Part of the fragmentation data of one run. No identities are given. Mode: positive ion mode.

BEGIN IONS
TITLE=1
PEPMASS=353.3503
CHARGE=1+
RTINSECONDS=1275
281.2148 100
335.3295 85
336.3459 51
263.2028 26
293.2462 14
235.2867 12
245.2381 11
212.9199 9
283.1525 9
183.0983 7
309.0737 7
211.1218 5
280.0234 5
308.2775 4
END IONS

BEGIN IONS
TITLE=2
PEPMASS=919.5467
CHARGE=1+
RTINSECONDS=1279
482.2606 100
421.2077 45
167.9791 19
184.0730 5
END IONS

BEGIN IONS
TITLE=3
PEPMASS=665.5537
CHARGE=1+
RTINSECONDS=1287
184.0727 100
185.0767 12
417.3695 11
434.3972 7
554.4576 6
107.0874 5
341.3066 5
147.1153 4
343.6605 4
254.1368 4
102.9965 4
254.0716 4
464.1742 4
363.2303 4
END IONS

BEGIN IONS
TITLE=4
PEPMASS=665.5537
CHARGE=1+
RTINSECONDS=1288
607.5461 100
647.4773 21
606.8325 8
589.5186 8
184.0551 7
648.4376 7
608.2892 7
637.4155 6
296.0216 5
549.4525 4
393.3857 4
480.3507 4
609.5081 4
622.4460 3
END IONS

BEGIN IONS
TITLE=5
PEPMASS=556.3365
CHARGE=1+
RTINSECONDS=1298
538.3793 100
415.3039 35
495.4523 4
311.3269 4
513.4341 3
END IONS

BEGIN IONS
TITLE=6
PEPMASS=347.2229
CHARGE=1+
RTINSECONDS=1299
330.1727 100
264.0930 37
206.0078 27
331.2098 14
170.0538 7
207.1769 3
END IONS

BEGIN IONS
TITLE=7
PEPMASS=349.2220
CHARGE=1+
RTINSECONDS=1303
266.1477 100
332.1947 96
208.0696 55
170.0961 17
208.2055 15
331.2011 14
265.1542 13
207.0759 6
142.1587 5
264.1507 4
206.0724 4
209.0771 3
295.2284 3
END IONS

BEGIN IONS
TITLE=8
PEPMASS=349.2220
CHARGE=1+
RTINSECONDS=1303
332.1816 100
266.1605 51
208.0132 34
333.1678 15
170.0640 12
331.3210 11
267.1962 6
209.1478 6
144.1405 5
206.1684 5
207.0766 3
170.9801 3
END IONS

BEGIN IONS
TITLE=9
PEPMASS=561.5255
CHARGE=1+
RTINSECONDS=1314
503.4047 100
543.4631 92
282.2089 63
280.2711 61
544.4246 48
264.2547 36
516.5694 36
498.4882 30
371.1854 24
463.3286 24
501.9227 23
266.9950 21
352.2887 19
529.5748 19
END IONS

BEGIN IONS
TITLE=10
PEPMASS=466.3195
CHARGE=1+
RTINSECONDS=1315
294.3055 100
292.2991 56
312.3160 36
293.3021 35
310.3094 14
311.3126 10
392.2816 9
184.1329 7
448.3070 4
449.3795 4
466.3216 3
END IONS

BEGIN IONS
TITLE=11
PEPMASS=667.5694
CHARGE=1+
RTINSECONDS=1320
649.5211 100
624.3745 76
591.5007 60
607.5863 58
611.2810 55
296.1833 54
547.4067 46
526.4187 44
341.1698 42
569.5594 36
609.4484 29
294.2554 27
650.5477 26
537.3848 20
END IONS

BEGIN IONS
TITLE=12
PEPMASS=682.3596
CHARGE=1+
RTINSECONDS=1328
581.2410 100
637.3032 47
525.1788 18
393.0852 3
END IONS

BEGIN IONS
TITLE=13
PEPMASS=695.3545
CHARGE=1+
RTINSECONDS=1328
638.5357 100
678.4276 75
637.2958 59
622.3990 36
555.6453 27
506.7475 26
554.6271 26
664.4529 25
598.3586 18
677.3962 18
589.3920 17
636.2115 16
511.3859 15
316.3604 14
END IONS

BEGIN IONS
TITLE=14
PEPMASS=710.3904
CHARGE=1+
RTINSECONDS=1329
569.7834 100
693.5717 82
701.9082 57
612.6580 54
650.1305 53
586.3976 52
541.6219 42
692.3073 42
601.3989 37
653.4889 34
411.2301 30
362.2940 29
442.1726 27
253.1241 26
END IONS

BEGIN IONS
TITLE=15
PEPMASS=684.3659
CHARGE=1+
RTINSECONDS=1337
583.2477 100
639.3103 39
582.2454 28
527.1862 16
526.1815 9
638.3079 5
394.0900 4
469.0912 3
END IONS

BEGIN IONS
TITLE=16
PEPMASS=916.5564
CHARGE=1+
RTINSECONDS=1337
581.2405 100
525.1784 68
393.0854 30
337.0226 25
469.1151 12
184.0724 11
147.1162 6
637.3007 5
239.0436 5
95.0859 4
526.1693 3
END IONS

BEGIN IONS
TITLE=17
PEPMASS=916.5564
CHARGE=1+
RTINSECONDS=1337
637.3706 100
898.6882 16
581.9774 13
713.6322 10
784.4567 7
678.4371 7
899.8286 7
884.7390 6
873.5756 6
311.2751 5
862.3606 4
788.7617 3
END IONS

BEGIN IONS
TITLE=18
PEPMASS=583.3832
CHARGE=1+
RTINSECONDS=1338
527.1854 100
395.0909 29
394.0886 26
526.1829 25
471.1225 19
338.0264 17
339.0276 14
337.0231 13
393.0855 11
470.1201 9
147.1164 5
239.0462 4
148.1199 4
240.0496 4
END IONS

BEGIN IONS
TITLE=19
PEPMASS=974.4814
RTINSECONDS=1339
714.6577 100
573.5980 58
638.3738 52
656.2850 39
803.5397 34
637.5192 32
654.5668 24
660.3914 21
336.3713 18
713.5702 18
860.3866 18
956.7428 17
655.5122 16
659.2014 16
END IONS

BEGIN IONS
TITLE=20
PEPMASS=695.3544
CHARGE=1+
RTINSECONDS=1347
639.3798 100
621.3558 97
552.9828 96
527.4824 88
185.0349 63
651.6798 50
662.7061 32
597.2661 31
426.4213 31
622.4997 25
554.4666 21
END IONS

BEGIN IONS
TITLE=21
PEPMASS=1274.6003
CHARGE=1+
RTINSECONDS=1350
638.3593 100
637.2498 66
639.3418 49
582.2931 33
581.2699 31
583.3191 20
526.1484 19
470.1905 6
525.2415 6
END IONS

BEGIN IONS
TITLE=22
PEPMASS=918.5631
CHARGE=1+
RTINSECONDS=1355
901.4735 100
733.6948 90
528.1832 81
810.2325 66
861.3585 60
633.0128 49
886.5474 48
746.5490 44
859.6083 43
900.5729 42
778.7700 41
769.4414 37
494.2818 30
638.3348 30
END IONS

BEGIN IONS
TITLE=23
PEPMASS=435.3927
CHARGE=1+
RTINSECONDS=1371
171.0817 100
418.3224 80
154.0448 43
417.3590 6
400.3669 4
322.8941 3
END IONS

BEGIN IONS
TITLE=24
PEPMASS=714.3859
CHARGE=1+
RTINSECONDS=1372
669.3305 100
613.2681 99
369.1818 54
557.2057 30
313.1194 11
283.1088 4
181.0256 4
END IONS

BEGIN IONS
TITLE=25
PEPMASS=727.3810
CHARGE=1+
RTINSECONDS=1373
669.3295 100
613.2665 84
369.1815 37
557.2023 15
184.0727 13
727.3751 8
615.9346 4
312.2639 4
132.8733 4
703.8369 4
234.0411 4
332.7365 4
412.4639 3
190.8965 3
END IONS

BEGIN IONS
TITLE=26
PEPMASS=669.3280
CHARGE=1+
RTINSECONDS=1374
369.1823 100
181.0260 65
313.1200 58
557.2066 39
613.2692 26
283.1094 21
245.0936 15
189.0311 13
227.0467 12
370.1858 10
501.1438 6
241.0624 6
558.2090 5
257.0573 5
END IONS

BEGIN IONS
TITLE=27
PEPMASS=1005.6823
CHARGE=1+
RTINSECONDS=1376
524.4359 100
987.6527 33
282.1555 8
958.6981 7
962.6925 7
341.4171 6
839.6230 6
974.5475 6
506.4151 6
785.6984 6
725.4479 5
863.5391 5
926.9539 5
986.5463 5
END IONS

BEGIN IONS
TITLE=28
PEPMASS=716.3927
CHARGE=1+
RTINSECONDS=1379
615.2730 100
671.3359 97
370.1847 38
614.2698 32
559.2109 29
371.1872 27
184.0728 27
369.1812 25
558.2084 15
670.3300 11
314.1225 10
181.0252 7
313.1196 5
315.1247 5
END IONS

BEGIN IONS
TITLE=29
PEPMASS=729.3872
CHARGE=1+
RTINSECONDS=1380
670.3552 100
671.3524 52
669.3816 12
END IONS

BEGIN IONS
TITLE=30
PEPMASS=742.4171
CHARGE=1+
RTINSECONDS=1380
369.1814 100
613.2677 74
557.2046 55
184.0728 53
313.1180 34
669.3287 27
181.0252 24
283.1092 11
245.0935 9
261.1575 6
327.1305 5
341.3053 4
147.1147 3
569.9974 3
END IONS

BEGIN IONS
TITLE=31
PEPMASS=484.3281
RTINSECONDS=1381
343.3102 100
341.3036 28
342.3070 21
END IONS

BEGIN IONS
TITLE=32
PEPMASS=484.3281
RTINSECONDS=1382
428.2490 100
227.0979 75
343.2632 67
412.1943 50
465.3797 44
106.9626 42
403.2134 41
466.3343 39
421.1501 36
424.1918 31
341.3477 29
342.2113 20
441.2065 19
410.0803 17
END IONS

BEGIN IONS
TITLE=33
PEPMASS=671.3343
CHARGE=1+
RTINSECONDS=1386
181.0254 100
370.1847 95
371.1871 76
369.1812 60
559.2105 55
314.1222 51
313.1192 45
615.2727 43
182.0289 36
315.1246 31
558.2075 23
183.0297 20
189.0304 19
284.1114 17
END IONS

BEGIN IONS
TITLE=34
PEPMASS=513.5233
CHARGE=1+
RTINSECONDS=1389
257.2216 100
256.2276 63
258.1973 54
END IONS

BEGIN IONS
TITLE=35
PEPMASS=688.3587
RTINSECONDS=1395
670.4141 100
547.4573 49
503.4657 35
184.0626 34
671.4348 34
629.4675 28
645.5012 23
590.4470 14
565.5217 12
535.4609 12
341.3396 11
627.1725 10
348.2516 9
424.8615 7
END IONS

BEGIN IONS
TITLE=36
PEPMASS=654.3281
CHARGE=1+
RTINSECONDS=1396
637.3173 100
636.6470 20
513.3721 4
505.4659 4
341.3297 3
604.3927 3
416.1546 3
END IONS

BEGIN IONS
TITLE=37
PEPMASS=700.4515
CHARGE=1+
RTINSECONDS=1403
184.0801 100
682.5457 90
576.3571 51
603.7009 35
184.8971 33
644.4006 29
615.3068 25
618.3325 22
668.5497 22
362.1488 21
402.2933 21
683.4249 21
641.4512 21
574.4132 18
END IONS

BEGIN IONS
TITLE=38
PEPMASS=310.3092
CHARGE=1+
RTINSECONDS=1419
310.3092 100
309.3256 33
310.2376 1
310.2598 1
310.3855 1
310.3692 1
310.1866 1
310.2235 1
END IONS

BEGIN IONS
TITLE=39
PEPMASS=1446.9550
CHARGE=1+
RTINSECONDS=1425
965.4960 100
963.7531 76
342.3890 51
482.2549 41
1385.7810 37
1428.8116 35
1401.6512 31
910.8074 28
1438.7269 27
846.8279 24
1280.9877 24
1360.0055 19
749.2799 19
1158.9688 16
END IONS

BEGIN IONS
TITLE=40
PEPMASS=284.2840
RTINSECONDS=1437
267.1956 100
249.2109 51
247.2168 6
266.3231 5
171.1156 5
185.1784 4
END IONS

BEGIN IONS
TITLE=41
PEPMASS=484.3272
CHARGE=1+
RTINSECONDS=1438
343.3102 100
341.3033 30
342.3072 22
383.1388 5
312.3131 5
155.0103 4
END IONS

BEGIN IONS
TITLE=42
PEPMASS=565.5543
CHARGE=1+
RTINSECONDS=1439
283.2012 100
284.2312 56
282.2207 47
547.4656 9
END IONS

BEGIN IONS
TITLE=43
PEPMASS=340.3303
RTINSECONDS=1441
247.2569 100
285.2378 69
284.0654 67
298.3272 63
83.1000 55
249.2247 44
121.1499 44
153.1872 44
215.1652 42
88.9501 30
111.0176 29
151.0953 26
201.0890 17
225.0318 16
END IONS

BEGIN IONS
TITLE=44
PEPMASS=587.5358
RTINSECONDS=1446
396.3138 100
305.2172 99
447.2963 77
569.4114 70
342.3410 65
527.1181 64
304.1835 63
545.2814 55
341.2638 50
306.3057 47
570.2983 46
395.3445 42
542.3074 36
489.3651 32
END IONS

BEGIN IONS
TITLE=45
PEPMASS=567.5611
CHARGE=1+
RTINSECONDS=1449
426.3742 100
549.5399 49
413.2255 36
550.3519 27
425.3115 23
185.0780 21
227.1966 18
271.1154 16
184.0499 15
275.1877 13
477.1168 13
382.2362 12
535.5298 12
199.0286 12
END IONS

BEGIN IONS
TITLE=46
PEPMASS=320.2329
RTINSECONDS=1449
247.2339 100
223.9972 84
142.1663 79
248.2349 74
297.8737 70
101.9296 64
165.8660 63
END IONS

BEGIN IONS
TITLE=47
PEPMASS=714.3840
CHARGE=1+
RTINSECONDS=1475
369.1817 100
313.1194 66
557.2056 53
181.0255 47
613.2679 43
283.1087 21
245.0931 13
227.0463 10
669.3306 9
189.0307 9
501.1429 7
257.0567 4
241.0617 4
383.1974 4
END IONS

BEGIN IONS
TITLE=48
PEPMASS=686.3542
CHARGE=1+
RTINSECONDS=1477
668.5261 100
545.4948 62
669.5210 60
642.4701 58
667.5091 57
317.1691 43
643.3842 38
597.2593 36
529.4123 31
663.2855 30
310.1049 27
652.6086 24
617.3101 21
627.2227 20
END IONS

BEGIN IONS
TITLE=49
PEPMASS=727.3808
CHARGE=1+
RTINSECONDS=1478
183.9978 100
669.1779 59
628.6213 57
709.4462 50
708.7959 17
664.3860 16
629.5917 16
684.5270 9
667.3385 9
710.5121 9
606.7802 8
534.9756 8
640.4636 8
639.3469 8
END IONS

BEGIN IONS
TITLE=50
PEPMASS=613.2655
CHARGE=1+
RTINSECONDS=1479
313.1194 100
557.2056 81
369.1817 37
613.2680 36
283.1089 14
181.0256 10
501.1429 9
245.0931 9
227.0463 5
189.0308 4
297.1245 3
327.1349 3
END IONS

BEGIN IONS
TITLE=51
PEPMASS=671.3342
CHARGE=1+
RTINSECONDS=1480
615.2731 100
370.1847 54
671.3359 52
371.1872 51
559.2106 48
369.1812 35
558.2079 22
614.2706 20
181.0254 19
314.1221 16
313.1191 15
315.1247 10
283.1084 7
182.0291 6
END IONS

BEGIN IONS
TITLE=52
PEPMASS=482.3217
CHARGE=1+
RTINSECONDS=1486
464.2988 100
341.2691 34
427.1815 12
465.3242 5
END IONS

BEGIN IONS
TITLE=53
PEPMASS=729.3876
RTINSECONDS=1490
630.5698 100
710.4431 91
631.4785 82
711.5458 75
183.9804 70
673.4747 52
628.2942 51
686.6724 48
341.1951 44
712.3943 44
390.2198 39
671.9390 38
460.1579 36
687.4154 35
END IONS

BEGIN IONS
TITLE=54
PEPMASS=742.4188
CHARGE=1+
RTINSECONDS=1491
699.3481 100
520.2886 16
601.4451 15
619.4279 13
223.0441 11
724.5269 9
723.4675 8
725.5476 6
643.7418 6
220.1747 5
522.5315 5
682.4210 4
206.0795 4
437.3387 3
END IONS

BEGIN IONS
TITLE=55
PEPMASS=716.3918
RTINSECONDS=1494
671.3359 100
615.2733 72
614.2706 24
559.2109 14
184.0728 13
370.1852 12
670.3312 11
371.1877 9
558.2073 8
369.1819 7
117.0907 3
END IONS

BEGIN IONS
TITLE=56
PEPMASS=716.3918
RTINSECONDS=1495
698.4821 100
498.3525 68
671.2853 65
642.9729 62
656.4785 58
421.1509 48
184.0431 48
682.4027 43
513.5999 42
657.6057 40
684.5122 40
670.2716 39
572.6277 37
697.3761 37
END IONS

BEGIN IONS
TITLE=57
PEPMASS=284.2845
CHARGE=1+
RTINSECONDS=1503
267.1957 100
249.1891 52
266.2169 37
248.1842 19
247.1817 7
228.1603 4
END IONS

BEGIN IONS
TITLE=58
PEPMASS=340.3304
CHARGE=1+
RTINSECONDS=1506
95.0851 100
97.1010 77
109.1004 71
322.3102 70
243.2006 55
172.0074 54
121.1000 51
122.9721 51
282.0370 51
265.2542 51
165.0132 45
120.0138 43
291.2320 43
179.8365 42
END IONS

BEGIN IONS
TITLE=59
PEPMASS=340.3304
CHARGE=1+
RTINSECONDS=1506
312.3099 100
323.3987 30
164.1024 26
228.0988 24
285.1992 19
298.1185 19
137.0547 18
192.2005 17
215.0537 17
165.1566 17
276.2840 16
322.3921 10
95.0959 10
92.9633 5
END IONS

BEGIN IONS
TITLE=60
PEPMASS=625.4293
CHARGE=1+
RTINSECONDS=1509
539.6174 100
339.3058 48
520.2953 44
551.2074 35
607.2426 35
512.1722 34
407.3483 30
545.5121 29
591.3456 29
527.6582 26
406.2902 26
379.9295 24
267.2912 23
249.2154 23
END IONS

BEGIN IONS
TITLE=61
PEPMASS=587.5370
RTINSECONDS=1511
569.4056 100
570.5318 74
545.3205 64
544.3341 55
527.4372 54
489.4337 46
392.2811 40
446.4231 28
552.3583 27
524.6402 26
481.1286 25
578.6385 25
531.2836 24
447.3028 24
END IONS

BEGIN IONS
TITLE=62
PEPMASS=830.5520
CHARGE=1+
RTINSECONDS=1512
812.5238 100
794.5394 40
183.9586 25
672.3944 12
644.4307 4
813.4670 4
689.5811 4
END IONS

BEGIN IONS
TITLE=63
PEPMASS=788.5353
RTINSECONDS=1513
771.6777 100
770.5992 39
745.3936 12
647.4727 12
729.3806 10
227.1794 10
780.0754 7
358.3112 7
690.5980 6
730.3438 6
756.5732 6
728.3998 6
779.3710 6
635.9161 6
END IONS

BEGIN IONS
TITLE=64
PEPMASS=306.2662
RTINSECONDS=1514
306.2640 100
288.2679 9
202.0107 3
186.8427 3
216.7963 3
203.8400 3
145.8314 3
END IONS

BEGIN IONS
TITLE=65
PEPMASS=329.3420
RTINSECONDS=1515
98.9840 100
185.2087 15
184.2059 11
174.9922 8
268.2634 6
255.1192 6
209.0948 5
176.9873 5
312.2400 5
123.0415 4
226.8822 4
128.9522 4
311.3527 3
109.1009 3
END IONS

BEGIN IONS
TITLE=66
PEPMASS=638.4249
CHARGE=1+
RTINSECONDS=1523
582.2604 100
581.3065 19
372.1716 12
540.4792 7
620.3846 7
398.1866 5
558.3832 5
316.1565 4
END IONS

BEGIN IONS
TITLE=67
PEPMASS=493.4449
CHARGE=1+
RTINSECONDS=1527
421.3169 100
475.3109 68
435.3376 53
375.2801 19
447.1250 17
457.1282 15
183.9375 14
443.2719 14
476.3792 13
433.2289 12
283.3430 11
401.3546 11
408.0236 10
439.4737 10
END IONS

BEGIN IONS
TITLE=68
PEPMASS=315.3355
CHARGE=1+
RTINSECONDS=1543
297.3070 100
241.1756 36
269.1775 19
259.1039 14
255.2343 11
209.1172 11
187.0674 10
183.2190 7
213.2035 7
149.1090 7
240.1889 7
145.1769 6
95.0784 6
175.1885 4
END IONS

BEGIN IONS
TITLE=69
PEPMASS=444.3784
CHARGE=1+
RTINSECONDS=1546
176.9919 100
444.3767 25
311.2961 20
426.3737 14
120.9655 13
184.0707 10
107.9951 7
365.2974 7
254.9774 7
121.0117 6
317.9060 6
316.1588 6
217.9417 6
END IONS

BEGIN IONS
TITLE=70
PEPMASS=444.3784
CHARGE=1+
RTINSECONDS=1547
399.3789 100
381.3767 64
176.9798 40
427.3372 31
426.3767 29
365.3811 11
429.1306 11
363.3723 10
403.2222 8
384.2239 7
388.2226 6
313.2619 5
324.8009 5
255.2695 4
END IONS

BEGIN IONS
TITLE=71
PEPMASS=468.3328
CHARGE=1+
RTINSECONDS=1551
296.3214 100
294.3145 57
314.3317 44
295.3181 34
450.3233 28
468.3334 23
312.3253 18
394.2975 15
313.3286 13
393.2946 4
END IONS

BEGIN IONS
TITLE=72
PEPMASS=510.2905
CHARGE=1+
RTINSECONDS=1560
449.2390 100
510.2916 62
167.9793 48
467.2494 4
END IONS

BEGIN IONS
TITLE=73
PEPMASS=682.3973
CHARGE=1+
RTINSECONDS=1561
353.1872 100
581.2784 83
637.3411 59
525.2165 30
165.0309 24
297.1247 17
241.0620 10
229.0984 4
239.0827 3
END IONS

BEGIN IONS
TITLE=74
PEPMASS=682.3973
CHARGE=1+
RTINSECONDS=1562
637.3341 100
584.4358 6
664.6014 5
413.1941 5
342.2960 4
398.0425 4
616.5361 3
416.0908 3
END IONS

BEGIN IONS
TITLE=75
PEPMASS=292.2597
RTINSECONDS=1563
292.2602 100
275.1991 6
274.1763 2
163.1123 1
107.0847 1
142.9216 1
257.1942 1
198.9413 1
143.8111 1
261.8172 1
165.1252 1
217.1601 1
253.8997 1
168.8977 1
END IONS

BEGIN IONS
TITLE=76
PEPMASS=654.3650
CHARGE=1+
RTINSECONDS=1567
574.4693 100
636.7100 84
593.4521 67
567.3530 64
526.6182 48
548.5114 45
611.3299 40
370.1240 38
450.1844 38
185.1310 33
345.1850 27
387.1726 26
295.3504 26
358.1463 23
END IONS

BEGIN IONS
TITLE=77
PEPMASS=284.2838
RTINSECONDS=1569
267.1991 100
266.1801 57
249.1891 46
248.2000 33
247.2491 5
157.1380 4
143.1006 3
151.1452 3
END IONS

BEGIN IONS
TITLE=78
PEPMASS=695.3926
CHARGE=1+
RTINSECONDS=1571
506.4661 100
637.3916 95
184.0347 88
596.4418 80
597.5153 74
676.8072 72
505.5141 67
411.2672 64
598.3386 57
341.3367 53
627.4813 45
438.2698 44
677.6178 41
508.5269 40
END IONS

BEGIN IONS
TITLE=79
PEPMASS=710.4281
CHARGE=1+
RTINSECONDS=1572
637.3401 100
581.2767 40
353.1862 20
710.4285 10
184.0733 4
569.4195 4
525.2128 4
END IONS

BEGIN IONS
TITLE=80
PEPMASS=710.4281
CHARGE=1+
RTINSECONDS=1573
637.3652 100
END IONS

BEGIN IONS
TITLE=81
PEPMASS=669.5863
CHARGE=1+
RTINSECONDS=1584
613.2585 100
651.4412 12
609.5351 11
614.1762 9
626.2957 8
369.0464 7
413.1450 5
571.5188 4
404.1437 4
330.2393 3
END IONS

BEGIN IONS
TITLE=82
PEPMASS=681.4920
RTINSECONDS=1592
341.3952 100
663.4197 92
583.6119 54
620.6958 51
377.2460 43
561.5738 43
540.5889 32
609.2630 29
390.4572 23
572.1022 23
497.1803 22
599.1793 21
664.1860 21
623.4216 20
END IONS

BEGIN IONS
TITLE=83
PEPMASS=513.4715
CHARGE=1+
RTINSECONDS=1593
230.0708 100
495.4028 19
452.3654 18
496.4163 16
468.4087 10
428.1398 9
388.4610 8
457.2302 5
437.5330 5
441.4243 5
467.6580 4
342.3851 4
327.1907 4
355.2252 4
END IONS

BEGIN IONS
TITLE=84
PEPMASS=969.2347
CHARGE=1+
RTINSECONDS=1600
539.0441 100
538.0836 23
537.0610 21
END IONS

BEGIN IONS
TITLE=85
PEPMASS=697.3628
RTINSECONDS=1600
637.3026 100
577.5162 25
120.9654 18
599.4972 14
638.3076 13
184.0735 10
95.0854 6
393.0856 6
116.0526 5
556.3995 5
581.2393 4
525.1776 4
123.1163 3
403.9569 3
END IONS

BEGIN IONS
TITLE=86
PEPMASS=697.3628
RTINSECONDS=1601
599.4564 100
637.4318 33
679.4423 24
577.4160 19
641.4450 14
600.5399 13
653.3313 12
184.1107 12
598.4983 10
639.4670 9
654.6329 9
678.4668 9
395.2844 9
574.5583 8
END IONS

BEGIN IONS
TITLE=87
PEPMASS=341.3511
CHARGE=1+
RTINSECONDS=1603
309.2460 100
285.2848 39
323.1908 30
269.2585 23
313.3268 19
281.3027 16
267.2530 12
295.3104 11
296.2892 11
324.3806 11
282.9079 11
142.9932 10
273.2476 9
291.2509 9
END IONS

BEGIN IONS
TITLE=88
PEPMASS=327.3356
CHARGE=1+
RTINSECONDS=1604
98.9840 100
174.9910 29
233.0360 28
153.0692 20
109.1006 18
123.9423 15
241.9955 12
309.2620 11
192.0084 11
99.8706 11
164.8839 11
248.2300 10
129.9077 10
97.1284 10
END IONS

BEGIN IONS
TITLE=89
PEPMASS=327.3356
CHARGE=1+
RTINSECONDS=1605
250.9117 100
281.2927 41
309.2877 17
175.0677 11
267.3042 8
285.1966 6
255.1931 6
253.2781 5
282.1422 5
END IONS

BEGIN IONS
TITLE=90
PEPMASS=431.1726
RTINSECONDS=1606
375.0634 100
320.8930 98
318.9200 86
160.9621 63
224.9285 34
311.1739 11
179.0441 11
208.8870 9
343.0536 8
335.1703 8
413.3525 6
279.1114 5
319.9509 5
210.8988 5
END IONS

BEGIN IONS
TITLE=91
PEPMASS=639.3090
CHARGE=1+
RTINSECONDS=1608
639.3106 100
394.0886 36
393.0851 26
395.0909 24
337.0229 21
338.0263 19
147.1165 16
339.0275 11
148.1198 9
260.9918 8
450.1512 4
451.1544 3
364.1744 3
471.1226 3
END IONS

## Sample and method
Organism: Mus musculus
Acquired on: LTQ Orbitrap Velos
Study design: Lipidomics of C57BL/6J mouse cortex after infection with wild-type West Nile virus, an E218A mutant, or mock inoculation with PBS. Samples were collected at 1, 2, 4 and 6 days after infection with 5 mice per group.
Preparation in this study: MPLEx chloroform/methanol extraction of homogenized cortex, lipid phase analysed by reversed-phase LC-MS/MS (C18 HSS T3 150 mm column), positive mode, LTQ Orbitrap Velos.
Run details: method: LC-MS/MS lipidomics, positive mode, C18 150 mm; strain: C57BL/6J; extract: MPLEx chloroform/methanol, lipid phase; time: 2 days; treatment: West Nile virus E218A mutant; material: brain cortex
Title: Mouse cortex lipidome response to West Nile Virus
